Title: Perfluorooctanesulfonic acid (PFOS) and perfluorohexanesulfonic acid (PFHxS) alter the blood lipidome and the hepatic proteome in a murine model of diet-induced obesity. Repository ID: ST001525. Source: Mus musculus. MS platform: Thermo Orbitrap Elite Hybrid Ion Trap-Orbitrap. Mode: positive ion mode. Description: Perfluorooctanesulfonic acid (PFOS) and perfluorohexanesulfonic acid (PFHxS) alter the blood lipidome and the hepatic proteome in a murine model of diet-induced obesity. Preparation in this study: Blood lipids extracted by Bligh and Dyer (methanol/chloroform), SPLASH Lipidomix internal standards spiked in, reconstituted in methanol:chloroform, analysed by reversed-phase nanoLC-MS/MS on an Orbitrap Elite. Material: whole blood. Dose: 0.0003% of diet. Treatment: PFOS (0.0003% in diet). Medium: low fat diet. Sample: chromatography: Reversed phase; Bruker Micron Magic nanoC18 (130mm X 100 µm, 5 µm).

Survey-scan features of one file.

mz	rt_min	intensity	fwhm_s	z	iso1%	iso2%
355.464	41.67	3.5e3	71	-	-	-
570.191	41.67	2.9e3	37	-	-	-
699.952	41.67	2.9e3	25	-	-	-
411.097	41.67	2.6e3	63	-	-	-
581.241	41.73	3.0e4	11	1	28	-
354.192	41.73	6.8e3	37	2	40	-
385.293	41.73	4.1e3	13	-	-	-
355.484	41.73	3.9e3	51	-	-	-
354.733	41.73	3.8e3	36	-	-	-
354.657	41.73	3.0e3	97	-	-	-
355.394	41.73	3.0e3	47	-	-	-
383.101	41.73	2.9e3	85	-	-	-
355.542	41.73	2.7e3	74	-	-	-
354.707	41.73	2.2e3	35	-	-	-
434.086	41.80	1.2e4	33	-	-	-
389.112	41.80	1.1e4	29	-	-	-
366.373	41.80	9.8e3	50	-	-	-
355.511	41.80	5.2e3	62	-	-	-
355.338	41.80	3.7e3	97	-	-	-
354.675	41.80	3.5e3	33	-	-	-
355.443	41.80	3.5e3	66	-	-	-
875.178	41.80	3.4e3	59	-	-	-
355.499	41.80	3.3e3	28	-	-	-
355.471	41.80	3.1e3	29	-	-	-
531.101	41.80	3.1e3	151	-	-	-
1171.275	41.80	3.0e3	38	-	-	-
354.591	41.80	2.9e3	20	-	-	-
399.326	41.80	2.7e3	59	-	-	-
492.035	41.80	2.6e3	42	-	-	-
468.144	41.87	1.5e4	20	1	35	-
354.573	41.87	3.1e3	56	-	-	-
354.702	41.87	2.6e3	33	-	-	-
375.095	41.93	3.1e4	94	-	-	-
521.134	41.93	2.9e4	94	1	33	-
436.197	41.93	9.2e3	16	-	-	-
654.123	41.93	8.9e3	40	-	-	-
507.083	41.93	7.3e3	81	-	-	-
411.173	41.93	7.0e3	21	-	-	-
713.090	41.93	5.8e3	41	-	-	-
399.308	41.93	5.6e3	24	-	-	-
